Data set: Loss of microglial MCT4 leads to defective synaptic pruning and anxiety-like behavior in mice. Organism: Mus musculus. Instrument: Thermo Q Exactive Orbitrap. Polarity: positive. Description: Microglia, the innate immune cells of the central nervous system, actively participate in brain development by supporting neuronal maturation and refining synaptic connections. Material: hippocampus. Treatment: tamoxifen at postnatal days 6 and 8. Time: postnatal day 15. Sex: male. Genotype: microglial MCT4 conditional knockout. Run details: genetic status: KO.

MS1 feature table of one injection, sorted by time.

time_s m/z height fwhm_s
112 444.764 4.5e4 4
112 413.780 4.1e4 3
112 860.510 3.7e4 2
112 209.154 3.2e4 4
112 428.771 3.1e4 7
112 318.301 2.8e4 2
112 148.112 2.6e4 3
112 101.071 4.6e5 10
112 524.371 4.2e5 5
112 186.131 3.2e5 9
112 496.340 3.2e5 6
112 393.740 3.1e5 5
112 132.531 2.6e5 9
112 81.045 2.4e5 10
112 432.764 2.1e5 5
112 494.325 1.9e5 2
112 399.770 1.9e5 3
112 754.537 1.6e5 4
112 406.747 1.5e5 3
112 97.076 1.5e5 7
112 95.060 1.4e5 9
112 302.305 1.2e5 2
112 544.340 1.1e5 2
112 274.274 9.4e4 8
112 438.298 9.2e4 3
112 418.748 8.6e4 7
112 415.262 8.5e4 6
112 84.619 7.3e4 3
112 832.583 7.1e4 3
112 780.552 7.0e4 4
112 414.254 6.7e4 3
112 570.283 6.7e4 4
112 454.293 6.6e4 3
112 419.755 6.6e4 3
112 464.314 5.9e4 6
112 385.754 5.8e4 7
112 610.336 5.6e4 6
112 421.771 5.2e4 3
112 421.266 5.1e4 6
112 621.304 5.0e4 3
112 423.740 5.0e4 6
112 401.748 4.7e4 7
112 389.727 4.7e4 2
112 503.297 4.4e4 8
112 179.071 4.3e4 2
112 406.759 4.2e4 8
112 139.112 4.0e4 2
112 335.221 4.0e4 2
112 132.056 3.9e4 7
112 230.248 3.8e4 7
112 482.324 3.4e4 2
112 768.553 3.3e4 2
112 226.159 3.1e4 4
112 299.634 2.6e4 2
112 295.227 2.2e4 10
112 257.222 5.7e5 1
112 526.293 3.1e5 7
112 392.259 1.2e5 6
112 434.232 6.5e4 1
112 424.778 5.8e4 3
112 110.030 5.5e4 8
112 728.521 5.5e4 6
112 546.353 4.7e4 6
112 398.762 3.2e4 5
112 768.590 3.1e4 7
113 230.175 2.5e5 1
113 81.520 2.2e5 2
113 156.991 2.0e5 4
113 781.556 3.6e4 5
113 773.529 2.5e4 7
114 112.519 2.7e4 3
114 250.147 1.4e4 3
114 205.060 3.5e5 1
114 127.016 3.0e5 1
114 793.558 1.2e5 8
114 81.393 7.7e4 4
114 184.074 7.0e4 9
114 774.542 6.5e4 5
114 757.558 5.9e4 3
114 746.570 5.6e4 6
114 433.768 4.5e4 4
114 771.576 4.5e4 5
114 787.546 3.6e4 4
114 111.023 3.6e4 2
114 837.619 3.6e4 7
114 594.377 3.3e4 5
114 783.070 3.1e4 4
114 258.279 2.9e4 2
114 372.244 2.7e4 2
114 580.361 2.5e4 3
114 95.086 2.5e4 2
114 830.568 2.4e4 3
114 798.539 2.4e4 6
114 84.284 2.4e4 4
114 856.583 2.3e4 3
114 208.016 2.3e4 3
114 622.408 2.2e4 6
114 211.170 1.6e4 2
114 806.567 3.7e4 3
114 429.271 2.7e4 5
114 176.056 2.3e4 3
114 86.097 2.1e4 8
114 420.283 2.0e4 4
114 611.339 1.9e4 4
114 255.232 1.4e4 3
115 232.137 7.7e4 2
115 200.165 6.5e4 2
115 90.009 5.7e4 1
115 764.523 3.0e4 7
115 767.542 2.2e4 4
115 121.101 1.9e4 3
115 266.173 2.4e5 1
115 198.185 1.2e5 1
115 180.175 6.7e4 1
115 836.614 6.5e4 15
115 207.124 6.0e4 2
115 356.294 4.4e4 8
115 163.148 3.6e4 1
115 227.164 3.0e4 2
115 153.128 1.9e4 3
115 772.581 1.7e4 5
115 880.512 1.6e4 4
115 209.154 1.6e4 3
115 73.065 1.4e4 1
115 111.023 2.3e4 1
116 405.285 2.7e4 1
116 387.274 2.3e4 2
116 769.593 2.1e4 1
116 128.071 1.6e4 2
116 774.599 1.1e4 3
116 786.601 5.1e5 8
116 784.585 3.0e5 9
116 729.591 2.9e5 8
116 84.508 2.6e5 6
116 792.555 2.3e5 9
116 834.602 2.3e5 6
116 808.586 2.1e5 8
116 724.528 1.4e5 9
116 750.544 1.3e5 5
116 84.619 1.2e5 5
116 731.606 1.1e5 9
116 81.393 9.7e4 4
116 748.528 8.8e4 5
116 520.340 8.7e4 3
116 85.067 7.5e4 3
116 766.539 5.1e4 6
116 794.562 4.5e4 7
116 90.065 4.0e4 6
116 246.243 3.8e4 1
116 813.616 3.7e4 11
116 365.299 3.3e4 6
116 740.523 3.0e4 5
116 84.731 2.9e4 5
116 78.503 2.9e4 5
116 747.573 2.6e4 5
116 357.302 2.6e4 4
116 87.399 2.3e4 6
116 90.177 2.0e4 5
116 133.064 2.0e4 5
116 297.243 1.9e4 4
116 839.635 1.9e4 5
116 765.526 1.7e4 3
116 744.589 1.5e4 3
116 716.523 1.4e4 3
116 620.393 1.3e4 3
116 327.272 1.2e4 3
116 87.174 1.1e4 3
117 370.259 3.0e4 1
117 317.212 2.6e4 1
117 335.222 3.8e4 2
117 726.535 1.4e4 5
117 343.267 8.6e3 3
117 666.361 7.6e3 2
117 108.081 7.3e3 4
118 374.212 1.6e5 1
118 812.610 1.5e5 7
118 785.589 1.4e5 6
118 426.358 7.5e4 4
118 746.606 6.2e4 8
118 214.180 5.6e4 1
118 703.575 5.1e4 8
118 332.331 3.7e4 5
118 81.505 3.6e4 8
118 85.061 2.3e4 4
118 770.568 2.1e4 1
118 414.755 1.9e4 1
118 403.236 1.7e4 2
118 125.000 1.5e4 4
118 187.127 1.2e4 2
118 109.101 1.1e4 2
118 133.101 8.7e3 1
118 770.511 8.2e3 5
118 372.311 1.7e5 3
118 300.290 1.0e5 5
118 282.279 3.9e4 5
118 99.081 2.3e4 3
119 331.248 2.7e4 2
119 131.035 1.4e4 6
119 313.237 1.0e4 2
119 388.227 1.2e5 2
